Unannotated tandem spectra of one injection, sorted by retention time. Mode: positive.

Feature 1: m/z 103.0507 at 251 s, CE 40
58.0655 -> 0.056
60.0812 -> 0.042
61.0845 -> 0.031
62.0243 -> 0.362
62.9484 -> 0.022
71.0295 -> 1.000
80.0350 -> 0.081
82.0141 -> 0.300
83.0146 -> 0.031
84.9596 -> 0.030
95.0489 -> 0.021
100.0246 -> 0.317
101.0250 -> 0.025
103.0542 -> 0.116

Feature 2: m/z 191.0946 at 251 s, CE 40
68.9826 -> 0.208
69.9832 -> 0.081
70.9803 -> 0.565
82.0139 -> 0.092
86.9926 -> 0.157
87.9940 -> 0.128
88.9904 -> 1.000
93.1097 -> 0.049
100.0257 -> 0.069
105.0033 -> 0.059
107.0007 -> 1.000
110.0088 -> 0.168
125.0112 -> 0.055
128.0193 -> 0.413
149.0228 -> 0.221
149.0480 -> 0.517
149.0730 -> 0.111
167.0585 -> 0.117
172.9781 -> 0.101
180.9583 -> 0.104

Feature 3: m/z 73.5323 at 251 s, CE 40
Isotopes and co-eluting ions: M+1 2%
55.0548 -> 0.090
56.0504 -> 0.025
61.0109 -> 0.042
62.0243 -> 0.422
62.5251 -> 0.071
63.0230 -> 0.049
71.0295 -> 1.000
71.5301 -> 0.182
72.0283 -> 0.116

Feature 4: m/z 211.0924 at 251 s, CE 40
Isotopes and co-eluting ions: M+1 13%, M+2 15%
68.9827 -> 0.560
70.0657 -> 0.138
82.0144 -> 0.234
86.1055 -> 0.074
86.9930 -> 0.686
91.0549 -> 0.144
100.0244 -> 0.135
105.0041 -> 0.391
110.0083 -> 0.421
128.0191 -> 1.000
129.0205 -> 0.123
146.0330 -> 0.070
147.0502 -> 0.646
165.0240 -> 0.069
165.0617 -> 0.095
170.0674 -> 0.136
182.9585 -> 0.104
192.9409 -> 0.088

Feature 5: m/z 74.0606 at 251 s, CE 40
56.0501 -> 0.031
57.0339 -> 0.028
62.0243 -> 0.381
62.5249 -> 0.070
63.0232 -> 0.047
71.0295 -> 1.000
71.5302 -> 0.184
72.0283 -> 0.153
74.0604 -> 0.781

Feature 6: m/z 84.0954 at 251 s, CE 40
53.0029 -> 0.036
56.0502 -> 0.034
56.0579 -> 0.042
63.0230 -> 0.413
72.0283 -> 1.000
81.0338 -> 0.041

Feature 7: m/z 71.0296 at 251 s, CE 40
53.0025 -> 0.041
55.0548 -> 0.364
57.0577 -> 0.083
62.0243 -> 0.331
62.5246 -> 0.076
63.0226 -> 0.062
71.0295 -> 1.000

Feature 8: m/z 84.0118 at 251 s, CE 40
53.0027 -> 0.037
56.0501 -> 0.035
56.0579 -> 0.026
63.0230 -> 0.391
72.0282 -> 1.000
81.0341 -> 0.039
84.0115 -> 0.084

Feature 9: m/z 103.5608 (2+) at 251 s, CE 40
58.0658 -> 0.040
60.0810 -> 0.036
61.0843 -> 0.043
62.0243 -> 0.271
62.5247 -> 0.061
63.0230 -> 0.043
71.0295 -> 1.000
71.5303 -> 0.196
72.0280 -> 0.136
80.0346 -> 0.079
80.5354 -> 0.039
82.0142 -> 0.207
82.5372 -> 0.051
83.0153 -> 0.030
84.9593 -> 0.023
100.0244 -> 0.297
101.0250 -> 0.039
102.0217 -> 0.042
118.0343 -> 0.050

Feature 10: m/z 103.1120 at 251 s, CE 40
58.0658 -> 0.054
60.0812 -> 0.041
61.0844 -> 0.023
61.9515 -> 0.024
62.0243 -> 0.334
71.0295 -> 1.000
72.0283 -> 0.022
80.0352 -> 0.067
82.0142 -> 0.299
84.9594 -> 0.025
95.0490 -> 0.027
100.0244 -> 0.368
101.0258 -> 0.025

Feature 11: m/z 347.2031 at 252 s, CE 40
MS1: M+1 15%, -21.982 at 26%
136.0611 -> 0.021
235.0069 -> 0.043
320.2410 -> 0.015
347.2032 -> 1.000

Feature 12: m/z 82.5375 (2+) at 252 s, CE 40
55.0548 -> 0.104
62.0243 -> 0.523
62.5250 -> 0.088
63.0230 -> 0.070
71.0296 -> 1.000
71.5302 -> 0.194
72.0282 -> 0.139
80.0348 -> 0.033
82.5375 -> 0.025
100.0245 -> 0.134
101.0255 -> 0.022

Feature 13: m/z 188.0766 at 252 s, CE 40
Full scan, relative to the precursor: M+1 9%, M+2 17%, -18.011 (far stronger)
68.9826 -> 0.518
82.0141 -> 0.023
86.9930 -> 1.000
100.0243 -> 0.020
105.0034 -> 0.726
110.0090 -> 0.051
118.0653 -> 0.037
123.0140 -> 0.054
128.0195 -> 0.123
129.0401 -> 0.049
144.0801 -> 0.024
146.0311 -> 0.039
146.0600 -> 0.094
147.0502 -> 0.398
165.0614 -> 0.074

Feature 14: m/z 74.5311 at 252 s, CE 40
56.0501 -> 0.131
56.9654 -> 0.047
57.0342 -> 0.167
58.0292 -> 0.071
62.0241 -> 0.075
62.5251 -> 0.420
63.0230 -> 0.378
71.0296 -> 0.209
71.5302 -> 1.000
72.0282 -> 0.973
72.5301 -> 0.047

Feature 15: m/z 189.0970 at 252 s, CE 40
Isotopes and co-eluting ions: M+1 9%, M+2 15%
68.9826 -> 0.490
69.9835 -> 0.057
86.9930 -> 1.000
87.9938 -> 0.126
105.0034 -> 0.905
106.0043 -> 0.140
123.0130 -> 0.074
129.0401 -> 0.033
147.0244 -> 0.021
147.0499 -> 0.387
148.0515 -> 0.058
165.0603 -> 0.068

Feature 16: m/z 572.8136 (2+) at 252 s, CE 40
84.0814 -> 0.339
86.0606 -> 0.216
86.0967 -> 0.362
114.0548 -> 0.541
129.1023 -> 0.570
130.0866 -> 0.165
141.0652 -> 0.113
143.1181 -> 0.265
145.0625 -> 0.111
147.1129 -> 0.226
157.0973 -> 0.139
171.1127 -> 0.149
175.0717 -> 0.107
183.0769 -> 0.699
203.0667 -> 0.191
212.1023 -> 0.163
240.0976 -> 0.859
241.1017 -> 0.119
244.1294 -> 0.185
258.1079 -> 0.831
259.1109 -> 0.112
260.0880 -> 0.269
260.1970 -> 0.239
315.1684 -> 0.105
329.1829 -> 0.249
357.1738 -> 0.596
358.1818 -> 0.098
416.2921 -> 0.103
428.2177 -> 0.413
527.2850 -> 0.104
618.3503 -> 0.405
619.3376 -> 0.157
717.4152 -> 0.456
718.4124 -> 0.147
788.4504 -> 1.000
789.4504 -> 0.423

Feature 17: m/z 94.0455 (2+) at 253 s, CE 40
62.0243 -> 0.552
62.5250 -> 0.091
63.0230 -> 0.078
71.0295 -> 1.000
71.5302 -> 0.192
72.0282 -> 0.148
80.0350 -> 0.024
82.0141 -> 0.088
100.0245 -> 0.076

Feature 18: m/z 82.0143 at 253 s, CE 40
53.0191 -> 0.022
55.0548 -> 0.086
62.0243 -> 0.598
71.0295 -> 1.000
80.0348 -> 0.030
82.0141 -> 0.170

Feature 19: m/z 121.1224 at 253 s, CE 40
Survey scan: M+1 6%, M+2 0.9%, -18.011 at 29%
65.0386 -> 0.946
79.0544 -> 0.511
91.0543 -> 0.684
93.0700 -> 0.966
95.0490 -> 0.483
103.0528 -> 0.457
104.0579 -> 1.000
105.0702 -> 0.506
107.0729 -> 0.512

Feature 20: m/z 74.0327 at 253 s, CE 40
56.0500 -> 0.022
62.0243 -> 0.409
62.5249 -> 0.069
63.0229 -> 0.060
71.0296 -> 1.000
71.5302 -> 0.171
72.0283 -> 0.156

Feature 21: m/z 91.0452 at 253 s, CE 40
56.9655 -> 0.471
59.0495 -> 0.066
62.0242 -> 0.080
65.0394 -> 0.244
66.0226 -> 0.063
70.0125 -> 0.055
71.0296 -> 0.274
72.0285 -> 0.057
72.9374 -> 0.063
73.0473 -> 1.000
74.0463 -> 0.049
82.0142 -> 0.431
83.0153 -> 0.056
84.0116 -> 0.057

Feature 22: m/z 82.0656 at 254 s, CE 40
55.0548 -> 0.088
62.0243 -> 0.528
71.0295 -> 1.000
80.0349 -> 0.033

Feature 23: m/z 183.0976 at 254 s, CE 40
56.9427 -> 0.072
58.9982 -> 0.068
72.9378 -> 0.047
77.0387 -> 0.065
82.0142 -> 0.099
95.0496 -> 0.046
97.9691 -> 0.058
99.0292 -> 0.026
100.0242 -> 0.123
101.9767 -> 0.021
105.0336 -> 1.000
106.0372 -> 0.064
113.9637 -> 0.263
117.0394 -> 0.087
118.0365 -> 0.022
118.9923 -> 0.021
119.0544 -> 0.053
119.9874 -> 0.062
131.9738 -> 0.024
137.9982 -> 0.021
140.0560 -> 0.036
141.9590 -> 0.072
142.0706 -> 0.023
159.9691 -> 0.034
162.9939 -> 0.026

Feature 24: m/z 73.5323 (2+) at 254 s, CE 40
55.0548 -> 0.109
56.0498 -> 0.031
61.0110 -> 0.038
62.0243 -> 0.442
62.5246 -> 0.063
63.0232 -> 0.039
71.0295 -> 1.000
71.5302 -> 0.169
72.0283 -> 0.128
80.0349 -> 0.039
82.0141 -> 0.183
83.0150 -> 0.033
91.0574 -> 0.075
100.0245 -> 0.166
101.0255 -> 0.028
102.0228 -> 0.021

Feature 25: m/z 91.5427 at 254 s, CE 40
56.9655 -> 0.121
65.0391 -> 0.305
66.0220 -> 0.187
70.9985 -> 0.078
71.0295 -> 0.472
72.0287 -> 0.122
72.9379 -> 0.124
73.0472 -> 1.000
82.0143 -> 0.707
83.0155 -> 0.146

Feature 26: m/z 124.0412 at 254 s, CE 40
51.9025 -> 0.093
82.0138 -> 0.177
83.0151 -> 0.509
84.0114 -> 0.653
100.0249 -> 0.200
101.0257 -> 0.875
102.0221 -> 1.000
106.0730 -> 0.371
107.0796 -> 0.243
119.0182 -> 0.102
120.0336 -> 0.155
124.0390 -> 0.791

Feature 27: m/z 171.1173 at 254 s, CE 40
68.9826 -> 0.267
69.9834 -> 0.628
70.9801 -> 0.567
82.0140 -> 0.076
83.0152 -> 0.185
84.0116 -> 0.179
86.9930 -> 0.397
87.9939 -> 1.000
88.9904 -> 0.890
100.0248 -> 0.058
101.0254 -> 0.133
102.0219 -> 0.130
105.0034 -> 0.307
106.0044 -> 0.700
107.0008 -> 0.738
109.1018 -> 0.025
110.0090 -> 0.051
111.0098 -> 0.215
112.0060 -> 0.208
124.0145 -> 0.052
124.1057 -> 0.085
125.0119 -> 0.052
125.1120 -> 0.493
126.1159 -> 0.029
128.0195 -> 0.114
129.0203 -> 0.570
130.0166 -> 0.511
131.0378 -> 0.026
147.0294 -> 0.034
147.0524 -> 0.032
148.0273 -> 0.047
148.0516 -> 0.230
149.0479 -> 0.173
166.0629 -> 0.035
167.0579 -> 0.028
171.1171 -> 0.027

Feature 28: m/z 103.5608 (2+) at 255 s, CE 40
58.0656 -> 0.049
60.0812 -> 0.043
61.0847 -> 0.038
61.9513 -> 0.020
62.0243 -> 0.411
62.5248 -> 0.069
62.9481 -> 0.031
63.0230 -> 0.025
71.0295 -> 1.000
71.5303 -> 0.191
72.0282 -> 0.138
80.0352 -> 0.066
80.5349 -> 0.042
82.0141 -> 0.313
82.5370 -> 0.049
83.0149 -> 0.050
84.0111 -> 0.039
84.9603 -> 0.025
86.9928 -> 0.023
95.0495 -> 0.038
100.0246 -> 0.324
101.0253 -> 0.056
102.0220 -> 0.046
118.0349 -> 0.046

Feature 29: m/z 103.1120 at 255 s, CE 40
56.9651 -> 0.022
58.0656 -> 0.042
60.0810 -> 0.060
61.0844 -> 0.028
62.0242 -> 0.414
71.0295 -> 1.000
72.0282 -> 0.023
77.0398 -> 0.020
80.0353 -> 0.077
82.0142 -> 0.345
83.0157 -> 0.020
95.0493 -> 0.040
100.0246 -> 0.378
101.0255 -> 0.049

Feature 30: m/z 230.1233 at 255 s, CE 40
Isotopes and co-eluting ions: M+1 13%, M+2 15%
68.9823 -> 0.499
84.9603 -> 0.237
86.9929 -> 1.000
97.8923 -> 0.108
105.0031 -> 0.718
110.0089 -> 0.176
128.0184 -> 0.480
129.0399 -> 0.140
147.0502 -> 0.969
148.0508 -> 0.115
164.9907 -> 0.108
165.0593 -> 0.125
169.2141 -> 0.130
170.0664 -> 0.141
190.9874 -> 0.139
216.7970 -> 0.142
216.8386 -> 0.162

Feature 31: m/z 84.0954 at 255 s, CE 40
53.0026 -> 0.034
56.0500 -> 0.040
56.0581 -> 0.035
63.0231 -> 0.395
72.0283 -> 1.000
81.0333 -> 0.040

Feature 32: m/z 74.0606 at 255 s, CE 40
56.0501 -> 0.028
62.0243 -> 0.402
62.5251 -> 0.055
63.0230 -> 0.066
71.0295 -> 1.000
71.5303 -> 0.180
72.0282 -> 0.165
74.0604 -> 0.841

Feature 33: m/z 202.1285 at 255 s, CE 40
58.9987 -> 0.051
78.9616 -> 0.059
82.0141 -> 0.026
91.0559 -> 0.020
99.0290 -> 0.030
100.0250 -> 0.026
100.9812 -> 0.022
101.9772 -> 0.066
113.9648 -> 0.028
117.0397 -> 0.054
117.9900 -> 0.024
118.0650 -> 0.113
118.9900 -> 0.030
119.0555 -> 0.035
119.0733 -> 0.104
119.9877 -> 0.096
137.9989 -> 0.035
156.0385 -> 1.000
157.0419 -> 0.078
157.0719 -> 0.031
163.9972 -> 0.021
179.9894 -> 0.028
191.1239 -> 0.026
191.9900 -> 0.023
192.9874 -> 0.034

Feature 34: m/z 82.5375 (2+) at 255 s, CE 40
55.0548 -> 0.120
62.0243 -> 0.629
62.5250 -> 0.103
63.0230 -> 0.075
71.0296 -> 1.000
71.5302 -> 0.186
72.0282 -> 0.136
80.0348 -> 0.026
100.0245 -> 0.116

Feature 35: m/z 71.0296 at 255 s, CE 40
53.0028 -> 0.035
53.0391 -> 0.036
55.0547 -> 0.315
56.0504 -> 0.029
57.0576 -> 0.072
62.0243 -> 0.408
62.5257 -> 0.037
71.0296 -> 1.000

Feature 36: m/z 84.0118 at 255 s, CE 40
53.0027 -> 0.031
55.0546 -> 0.026
56.0501 -> 0.035
56.0582 -> 0.033
63.0230 -> 0.436
72.0283 -> 1.000
81.0338 -> 0.043
84.0115 -> 0.123

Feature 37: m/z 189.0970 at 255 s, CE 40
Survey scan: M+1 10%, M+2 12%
68.9826 -> 0.473
69.9833 -> 0.051
86.9930 -> 1.000
87.9939 -> 0.120
105.0034 -> 0.935
106.0042 -> 0.110
123.0139 -> 0.070
129.0199 -> 0.023
129.0403 -> 0.029
147.0500 -> 0.389
148.0517 -> 0.065
165.0615 -> 0.074

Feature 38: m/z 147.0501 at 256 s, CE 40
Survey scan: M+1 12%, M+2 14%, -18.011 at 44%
68.9827 -> 0.561
86.9931 -> 1.000
91.0682 -> 0.254
105.0032 -> 0.916
119.0859 -> 0.436
123.0105 -> 0.285

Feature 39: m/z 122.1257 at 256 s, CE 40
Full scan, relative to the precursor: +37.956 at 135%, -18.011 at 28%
79.0551 -> 0.057
80.0499 -> 0.151
81.0698 -> 0.044
82.0142 -> 0.666
95.0494 -> 0.044
96.0451 -> 0.034
100.0245 -> 1.000
118.0349 -> 0.182

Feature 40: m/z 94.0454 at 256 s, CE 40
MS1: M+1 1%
62.0243 -> 0.482
63.0230 -> 0.064
71.0296 -> 1.000
72.0282 -> 0.151
80.0348 -> 0.038
82.0142 -> 0.086

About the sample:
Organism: Homo sapiens
Acquired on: Thermo Q Exactive HF-X Orbitrap
Study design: Untargeted metabolomics of ferroptosis-resistant gastric cancer cells (SNU-668, Erastin-resistant) with ESRP1 knocked down by shRNA versus non-targeting control shRNA. The study asks how loss of ESRP1 changes cell metabolism.
Method: positive ion mode
Strain: SNU-668 Erastin-resistant
Material: gastric cancer cells
Genotype: non-targeting control shRNA
Sample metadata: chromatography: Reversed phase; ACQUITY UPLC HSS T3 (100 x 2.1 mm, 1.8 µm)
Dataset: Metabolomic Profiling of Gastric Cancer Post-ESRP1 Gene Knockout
